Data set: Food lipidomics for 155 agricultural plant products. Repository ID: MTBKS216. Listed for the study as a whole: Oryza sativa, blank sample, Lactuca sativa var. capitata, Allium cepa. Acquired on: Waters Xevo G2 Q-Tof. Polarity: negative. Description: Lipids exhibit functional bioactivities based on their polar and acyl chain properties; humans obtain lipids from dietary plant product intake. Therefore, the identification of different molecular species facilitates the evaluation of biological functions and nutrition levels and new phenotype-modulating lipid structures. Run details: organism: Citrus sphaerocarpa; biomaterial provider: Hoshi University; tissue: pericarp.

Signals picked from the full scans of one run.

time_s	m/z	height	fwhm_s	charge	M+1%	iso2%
324	115.922	1.8e2	2	-	-	-
324	958.731	1.8e2	2	-	-	-
324	718.613	1.8e2	3	-	-	-
324	322.707	1.7e2	2	-	-	-
324	864.670	3.8e2	2	-	-	-
324	133.016	3.7e2	3	-	-	-
324	670.460	2.9e2	2	-	-	-
325	299.199	3.7e2	4	-	-	-
325	693.450	3.5e2	6	-	-	-
325	673.486	3.4e2	2	-	-	-
325	986.638	2.5e2	3	-	-	-
325	884.627	1.7e2	3	-	-	-
325	107.026	1.6e2	2	-	-	-
325	744.643	6.0e2	2	-	-	-
325	601.482	3.5e2	2	-	-	-
325	320.715	2.1e2	1	-	-	-
325	875.687	2.0e2	2	-	-	-
325	856.606	5.0e2	3	-	-	-
325	703.573	4.3e2	1	-	-	-
325	842.587	3.6e2	3	-	-	-
326	859.618	5.3e2	4	-	-	-
326	796.594	4.0e2	2	-	-	-
326	827.589	3.5e2	2	-	-	-
326	717.600	3.2e2	2	-	-	-
326	123.054	3.8e2	2	-	-	-
326	197.805	3.3e2	2	-	-	-
326	783.651	1.9e2	2	-	-	-
326	763.634	1.6e2	2	-	-	-
326	685.482	1.4e2	2	-	-	-
326	888.665	2.7e2	4	-	-	-
326	874.694	3.0e2	2	-	-	-
326	830.592	2.7e2	3	-	-	-
326	219.847	1.8e2	4	-	-	-
327	736.607	4.9e2	3	-	-	-
327	697.488	4.9e2	3	-	-	-
327	683.607	3.4e2	3	-	-	-
327	887.649	6.1e2	4	-	-	-
327	737.621	3.2e2	2	-	-	-
327	883.628	2.7e2	3	-	-	-
327	984.645	3.2e2	2	-	-	-
327	670.469	2.0e2	2	-	-	-
327	824.662	1.9e2	3	-	-	-
327	134.034	1.5e2	3	-	-	-
328	827.589	4.1e2	2	-	-	-
328	493.468	3.6e2	2	-	-	-
328	704.583	3.6e2	6	-	-	-
328	101.933	2.1e2	2	-	-	-
328	762.630	5.4e2	5	-	-	-
328	826.593	4.8e2	2	-	-	-
328	890.654	1.8e2	3	-	-	-
328	961.708	3.4e2	2	-	-	-
328	142.880	3.2e2	2	-	-	-
328	857.608	3.6e2	2	-	-	-
328	774.630	2.7e2	2	-	-	-
329	744.652	4.1e2	2	-	-	-
329	796.602	3.2e2	2	-	-	-
329	136.051	2.4e2	3	-	-	-
329	735.613	3.5e2	2	-	-	-
329	857.678	2.5e2	2	-	-	-
329	300.204	2.2e2	2	-	-	-
329	694.454	1.5e2	3	-	-	-
329	991.665	4.9e2	2	-	-	-
329	322.715	3.8e2	2	-	-	-
329	134.892	1.6e2	2	-	-	-
329	774.627	6.1e2	4	-	-	-
329	1008.756	1.9e2	2	-	-	-
329	962.709	1.8e2	4	-	-	-
329	133.012	1.6e2	3	-	-	-
330	669.454	3.5e2	2	-	-	-
330	159.975	1.8e2	2	-	-	-
330	954.670	1.9e2	2	-	-	-
330	729.580	1.8e2	2	-	-	-
330	107.023	1.4e2	4	-	-	-
330	1018.686	6.2e2	4	-	-	-
330	1017.686	3.4e2	2	-	-	-
330	882.631	3.3e2	3	-	-	-
330	134.033	2.6e2	2	-	-	-
330	974.618	1.7e2	1	-	-	-
330	111.008	6.3e2	6	-	-	-
330	1003.706	4.5e2	2	-	-	-
330	142.881	3.5e2	2	-	-	-
330	410.407	2.9e2	2	-	-	-
330	993.659	2.6e2	2	-	-	-
330	761.633	2.0e2	2	-	-	-
331	1000.746	5.9e2	2	-	-	-
331	697.491	3.5e2	3	-	-	-
331	693.462	3.4e2	2	-	-	-
331	896.574	2.2e2	5	-	-	-
331	1019.673	3.0e2	2	-	-	-
331	955.660	2.3e2	1	-	-	-
331	199.803	1.7e2	2	-	-	-
331	134.038	1.5e2	5	-	-	-
331	872.631	4.9e2	4	-	-	-
331	857.612	3.8e2	3	-	-	-
331	812.610	3.5e2	5	-	-	-
331	899.520	2.9e2	2	-	-	-
332	543.442	6.2e2	4	-	-	-
332	757.649	4.5e2	1	-	-	-
332	828.576	2.5e2	1	-	-	-
332	858.694	2.2e2	1	-	-	-
332	921.698	5.0e2	4	-	-	-
332	133.016	2.4e2	5	-	-	-
332	136.049	2.2e2	1	-	-	-
332	485.288	2.1e2	5	-	-	-
332	320.712	1.8e2	3	-	-	-
332	869.633	5.0e2	5	-	-	-
333	697.483	4.0e2	7	-	-	-
333	121.039	2.5e2	3	-	-	-
333	955.651	2.0e2	2	-	-	-
333	961.708	4.8e2	8	-	-	-
333	866.577	2.2e2	5	-	-	-
334	615.476	2.7e2	3	-	-	-
334	133.011	1.6e2	4	-	-	-
334	860.645	1.4e2	5	-	-	-
335	898.512	3.5e2	5	-	-	-
335	123.056	2.0e2	3	-	-	-
335	695.471	5.9e2	5	1	55	-
335	879.643	3.5e2	3	-	-	-
336	986.743	6.3e2	5	-	-	-
336	1027.707	5.1e2	5	-	-	-
337	704.593	4.6e2	3	-	-	-
337	144.884	2.7e2	8	-	-	-
337	828.606	2.3e2	3	-	-	-
337	670.456	1.7e2	5	-	-	-
338	668.611	2.7e2	5	-	-	-
338	144.924	2.0e2	6	-	-	-
338	714.622	6.1e2	3	-	-	-
338	732.621	2.7e2	3	-	-	-
338	146.877	1.9e2	4	-	-	-
338	428.624	1.7e2	3	-	-	-
339	899.648	5.3e2	2	-	-	-
339	142.884	3.7e2	3	-	-	-
339	693.446	2.8e2	3	-	-	-
339	137.009	2.7e2	3	-	-	-
339	878.666	1.7e2	3	-	-	-
340	874.612	4.0e2	3	-	-	-
340	764.654	2.8e2	3	-	-	-
340	896.653	2.6e2	4	-	-	-
340	669.620	2.0e2	4	-	-	-
340	887.687	5.3e2	4	-	-	-
341	187.942	4.0e2	3	-	-	-
341	728.621	3.6e2	3	-	-	-
341	123.055	2.3e2	3	-	-	-
341	778.584	3.6e2	3	-	-	-
341	320.714	2.2e2	5	-	-	-
342	697.484	6.2e2	3	-	-	-
342	696.618	5.5e2	4	1	62	-
342	745.619	3.4e2	4	-	-	-
342	778.599	2.2e2	3	-	-	-
342	887.641	2.0e2	3	-	-	-
342	719.593	2.8e2	4	-	-	-
342	696.487	2.7e2	2	-	-	-
342	219.845	1.4e2	3	-	-	-
342	696.464	3.0e2	2	-	-	-
342	745.631	2.8e2	3	-	-	-
342	856.607	2.3e2	3	-	-	-
342	983.771	2.2e2	4	-	-	-
342	714.632	1.3e2	2	-	-	-
342	121.046	1.3e2	4	-	-	-
343	775.644	4.9e2	5	-	-	-
343	758.639	3.3e2	6	-	-	-
343	144.883	2.6e2	2	-	-	-
343	855.613	1.4e2	3	-	-	-
343	672.472	4.4e2	9	-	-	-
343	765.631	4.2e2	4	-	-	-
343	886.661	3.2e2	5	-	-	-
343	587.472	1.3e2	1	-	-	-
343	695.472	5.4e2	3	-	-	-
343	885.627	4.8e2	2	-	-	-
343	870.635	4.5e2	4	-	-	-
343	794.613	2.8e2	2	-	-	-
343	1029.727	3.3e2	3	-	-	-
343	670.460	2.0e2	2	-	-	-
343	430.632	1.3e2	3	-	-	-
343	762.645	1.3e2	2	-	-	-
344	844.628	4.4e2	3	-	-	-
344	984.724	1.8e2	2	-	-	-
344	545.452	5.0e2	3	-	-	-
344	798.594	4.5e2	3	-	-	-
344	694.458	1.8e2	4	-	-	-
344	770.635	1.8e2	4	-	-	-
344	1031.693	4.0e2	4	-	-	-
344	200.856	1.9e2	2	-	-	-
344	121.043	1.3e2	2	-	-	-
345	762.624	5.7e2	3	-	-	-
345	831.634	3.6e2	2	-	-	-
345	873.637	2.5e2	2	-	-	-
345	969.659	1.6e2	3	-	-	-
345	968.676	2.8e2	2	-	-	-
345	788.644	5.5e2	4	-	-	-
345	669.453	4.6e2	2	-	-	-
345	976.727	3.2e2	2	-	-	-
345	935.703	2.7e2	1	-	-	-
345	973.721	2.6e2	1	-	-	-
345	324.715	1.7e2	2	-	-	-
345	299.202	4.0e2	3	-	-	-
345	425.423	3.9e2	4	-	-	-
345	1003.754	3.0e2	3	-	-	-
345	322.710	2.0e2	2	-	-	-
345	841.589	1.7e2	2	-	-	-
346	693.439	6.0e2	2	-	-	-
346	842.602	3.5e2	2	-	-	-
346	797.601	2.5e2	4	-	-	-
346	833.605	1.6e2	1	-	-	-
346	134.891	1.4e2	2	-	-	-
346	159.972	5.6e2	2	-	-	-
346	887.653	3.4e2	2	-	-	-
346	111.008	4.8e2	2	-	-	-
346	725.645	4.8e2	4	-	-	-
346	885.641	4.6e2	3	-	-	-
346	693.450	3.4e2	4	-	-	-
347	984.755	5.2e2	3	-	-	-
347	763.627	2.0e2	3	-	-	-
347	1002.765	3.3e2	4	-	-	-
347	883.650	2.8e2	4	-	-	-
348	917.706	5.9e2	2	-	-	-
348	826.629	4.9e2	6	-	-	-
348	910.605	1.8e2	2	-	-	-
348	144.883	2.5e2	2	-	-	-
348	106.041	2.1e2	2	-	-	-
348	975.747	1.4e2	2	-	-	-
348	1002.742	3.6e2	3	-	-	-
348	912.547	2.8e2	4	-	-	-
348	734.459	2.0e2	3	-	-	-
349	197.809	3.2e2	2	-	-	-
349	984.758	2.9e2	3	-	-	-
349	696.477	2.9e2	4	-	-	-
349	428.634	1.4e2	2	-	-	-
349	121.040	2.1e2	3	-	-	-
349	148.050	1.9e2	2	-	-	-
349	875.631	1.8e2	3	-	-	-
349	940.688	1.6e2	2	-	-	-
350	910.587	2.7e2	2	-	-	-
350	847.624	3.2e2	2	-	-	-
350	101.933	2.9e2	2	-	-	-
350	195.811	3.5e2	2	-	-	-
350	696.463	4.6e2	2	-	-	-
350	299.201	4.3e2	4	-	-	-
350	885.637	2.9e2	2	-	-	-
350	1079.754	2.5e2	3	-	-	-
350	123.055	2.4e2	2	-	-	-
350	874.638	1.9e2	4	-	-	-
350	758.465	1.8e2	3	-	-	-
351	859.631	6.1e2	5	-	-	-
351	871.642	5.6e2	4	-	-	-
351	199.805	2.3e2	2	-	-	-
351	705.438	1.3e2	3	-	-	-
351	697.503	2.5e2	2	-	-	-
351	107.024	1.8e2	3	-	-	-
351	1079.735	3.9e2	2	-	-	-
351	860.632	2.9e2	3	-	-	-
352	695.466	6.1e2	5	-	-	-
352	801.629	4.9e2	3	-	-	-
352	883.668	2.8e2	2	-	-	-
352	134.894	1.3e2	2	-	-	-
352	111.007	3.8e2	3	-	-	-
352	318.719	2.9e2	2	-	-	-
352	767.647	1.3e2	2	-	-	-
353	843.618	6.2e2	5	-	-	-
353	997.765	4.0e2	1	-	-	-
353	683.634	2.9e2	2	-	-	-
353	918.700	2.3e2	1	-	-	-
353	696.469	4.8e2	2	-	-	-
353	669.447	3.7e2	2	-	-	-
353	182.832	1.5e2	2	-	-	-
353	882.652	4.5e2	1	-	-	-
353	322.711	3.0e2	3	-	-	-
353	1014.672	2.4e2	2	-	-	-
353	872.640	2.2e2	2	-	-	-
353	848.629	1.5e2	3	-	-	-
353	871.625	1.5e2	3	-	-	-
353	142.879	1.4e2	2	-	-	-
353	683.645	3.2e2	3	-	-	-
353	101.932	2.7e2	3	-	-	-
353	917.716	2.0e2	3	-	-	-
353	688.594	1.3e2	2	-	-	-
354	800.604	5.3e2	1	-	-	-
354	901.721	4.9e2	3	-	-	-
354	720.619	2.4e2	2	-	-	-
354	746.642	3.7e2	2	-	-	-
354	828.559	1.3e2	2	-	-	-
354	890.676	2.3e2	4	-	-	-
354	952.729	1.7e2	3	-	-	-
355	870.634	3.4e2	3	-	-	-
355	199.805	2.5e2	2	-	-	-
355	693.457	2.3e2	7	-	-	-
355	1046.715	1.7e2	3	-	-	-
355	1020.714	1.6e2	4	-	-	-
355	825.593	4.5e2	2	-	-	-
355	856.617	1.7e2	2	-	-	-
355	700.604	1.7e2	1	-	-	-
355	1030.726	4.9e2	3	-	-	-
355	195.812	2.5e2	2	-	-	-
355	763.632	2.2e2	5	-	-	-
355	324.714	1.6e2	5	-	-	-
355	136.054	1.6e2	3	-	-	-
355	697.480	3.9e2	5	-	-	-
355	801.613	1.6e2	2	-	-	-
355	826.628	1.4e2	2	-	-	-
356	1031.709	4.8e2	2	-	-	-
356	299.197	5.6e2	8	-	-	-
356	726.658	5.1e2	5	-	-	-
356	855.620	5.0e2	3	-	-	-
356	824.612	4.3e2	4	-	-	-
356	781.618	2.4e2	3	-	-	-
356	790.667	2.2e2	3	-	-	-
356	485.289	1.3e2	4	-	-	-
357	762.636	4.0e2	3	-	-	-
357	673.473	2.3e2	5	-	-	-
357	888.645	1.8e2	5	-	-	-
357	765.634	1.4e2	5	-	-	-
358	669.449	4.1e2	3	-	-	-
358	897.686	4.0e2	4	-	-	-
358	825.622	2.6e2	4	-	-	-
358	602.484	2.4e2	3	-	-	-
358	123.052	2.1e2	2	-	-	-
358	137.007	2.1e2	4	-	-	-
359	159.975	2.7e2	4	-	-	-
359	142.884	3.8e2	3	-	-	-
359	101.934	3.4e2	3	-	-	-
359	693.447	3.0e2	6	-	-	-
359	136.051	2.3e2	3	-	-	-
359	138.019	1.4e2	6	-	-	-
360	838.639	5.0e2	4	-	-	-
360	197.809	3.2e2	2	-	-	-
360	1044.709	1.8e2	3	-	-	-
360	320.715	2.8e2	3	-	-	-
360	912.619	2.5e2	2	-	-	-
360	521.487	2.2e2	3	-	-	-
360	182.840	2.0e2	2	-	-	-
361	862.643	2.7e2	2	-	-	-
361	698.477	1.4e2	4	-	-	-
361	695.473	4.1e2	2	1	59	-
361	644.541	3.9e2	1	-	-	-
361	998.763	3.0e2	3	-	-	-
361	159.979	2.8e2	4	-	-	-
361	890.653	2.9e2	2	-	-	-
361	946.583	2.8e2	2	-	-	-
361	200.854	2.5e2	1	-	-	-
361	324.718	2.0e2	1	-	-	-
361	925.610	1.9e2	2	-	-	-
361	895.626	1.4e2	1	-	-	-
361	835.624	5.3e2	2	1	41	-
362	695.466	6.2e2	4	-	-	-
362	111.008	4.4e2	6	-	-	-
362	142.883	3.2e2	2	-	-	-
362	998.777	2.2e2	2	-	-	-
362	838.627	6.1e2	5	1	47	-
362	874.648	5.1e2	2	-	-	-
362	924.590	3.6e2	3	-	-	-
362	673.482	3.3e2	4	-	-	-
362	947.726	1.9e2	3	-	-	-
362	134.036	2.0e2	6	-	-	-
363	901.672	4.5e2	3	-	-	-
363	884.571	3.8e2	1	-	-	-
363	872.653	3.0e2	3	-	-	-
363	697.481	2.9e2	3	-	-	-
363	870.628	2.3e2	2	-	-	-
363	911.608	3.3e2	3	-	-	-
363	861.644	1.5e2	3	-	-	-
363	927.578	3.5e2	4	-	-	-
363	1005.748	3.3e2	4	-	-	-
363	670.445	2.6e2	2	-	-	-
363	643.506	2.0e2	6	-	-	-
363	130.042	1.4e2	4	-	-	-
364	928.562	2.4e2	4	-	-	-
364	764.609	4.9e2	7	-	-	-
364	134.893	3.0e2	3	-	-	-
364	924.607	2.5e2	3	-	-	-
364	863.630	1.4e2	3	-	-	-
364	669.449	5.1e2	4	-	-	-
365	197.811	2.1e2	4	-	-	-
365	144.878	2.1e2	3	-	-	-
365	101.935	2.1e2	3	-	-	-
365	912.616	2.0e2	3	-	-	-
366	643.498	3.0e2	4	-	-	-
366	123.055	2.6e2	4	-	-	-
366	673.488	1.6e2	5	-	-	-
367	195.812	2.1e2	4	-	-	-
367	742.655	4.6e2	5	-	-	-
367	698.480	1.9e2	2	-	-	-
368	815.640	1.5e2	2	-	-	-
368	765.619	4.8e2	4	-	-	-
368	712.644	4.1e2	3	-	-	-
368	898.659	3.3e2	5	-	-	-
368	197.807	2.8e2	4	-	-	-
369	109.039	3.6e2	4	-	-	-
369	856.632	3.1e2	4	-	-	-
369	696.649	3.0e2	3	-	-	-
369	871.571	1.7e2	4	-	-	-
369	144.881	5.3e2	4	-	-	-
369	874.695	3.2e2	4	-	-	-
370	138.021	3.2e2	3	-	-	-
370	693.454	1.4e2	3	-	-	-
370	899.685	1.9e2	3	-	-	-
371	878.664	2.7e2	4	-	-	-
371	868.618	2.6e2	3	-	-	-
371	101.937	1.8e2	3	-	-	-
371	754.662	3.6e2	4	-	-	-
371	772.658	2.3e2	4	-	-	-
